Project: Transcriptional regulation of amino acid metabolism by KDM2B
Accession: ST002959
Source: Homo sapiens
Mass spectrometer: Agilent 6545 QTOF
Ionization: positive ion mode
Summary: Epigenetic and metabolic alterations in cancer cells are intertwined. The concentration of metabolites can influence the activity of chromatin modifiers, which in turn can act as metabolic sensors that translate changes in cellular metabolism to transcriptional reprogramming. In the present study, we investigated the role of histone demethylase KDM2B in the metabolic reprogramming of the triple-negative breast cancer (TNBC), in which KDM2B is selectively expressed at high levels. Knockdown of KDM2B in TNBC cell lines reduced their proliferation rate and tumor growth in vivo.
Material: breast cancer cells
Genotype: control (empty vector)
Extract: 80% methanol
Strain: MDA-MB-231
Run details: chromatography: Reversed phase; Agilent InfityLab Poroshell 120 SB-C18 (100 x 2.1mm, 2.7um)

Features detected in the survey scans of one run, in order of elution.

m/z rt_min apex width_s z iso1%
278.2678 16.89 2.0e5 4 - -
309.2779 16.89 1.9e5 6 - -
176.1428 16.89 1.8e5 40 - -
239.1269 16.89 1.6e5 14 - -
162.0055 16.89 1.5e5 46 - -
367.3671 16.90 4.7e5 6 1 31
400.3776 16.90 3.8e5 4 - -
324.3072 16.90 3.2e5 46 - -
174.9877 16.90 2.5e5 53 - -
376.2469 16.90 2.2e5 3 - -
83.0608 16.90 1.8e5 9 - -
312.3249 16.90 1.6e5 12 - -
373.3764 16.91 2.3e5 49 - -
498.4681 16.92 2.9e5 10 - -
274.2731 16.93 5.0e5 134 - -
183.1010 16.93 2.8e5 151 - -
117.0908 16.93 2.6e5 11 - -
136.0613 16.93 2.5e5 3 - -
586.3975 16.93 2.0e5 32 - -
352.2687 16.93 1.5e5 27 - -
353.3510 16.94 1.4e6 9 1 24
388.3920 16.94 1.3e6 4 1 37
636.5915 16.94 2.8e5 6 - -
167.1539 16.94 1.8e5 16 - -
438.2642 16.96 3.5e5 14 1 32
326.2677 16.97 7.7e5 6 1 21
311.2935 16.97 7.3e5 3 - -
366.3209 16.97 6.9e5 4 - -
328.3198 16.97 5.9e5 6 - -
310.9135 16.97 4.6e5 110 - -
169.0855 16.97 2.6e5 35 - -
403.3784 16.97 1.7e5 32 - -
482.4370 16.97 1.5e5 6 - -
458.3250 16.98 6.4e5 4 1 29
220.1771 16.98 3.8e5 7 - -
454.4422 16.98 3.8e5 16 - -
568.4735 16.98 1.9e5 21 1 51
397.4141 16.98 1.9e5 6 - -
265.2516 16.99 3.0e5 14 - -
323.2551 16.99 1.7e5 10 - -
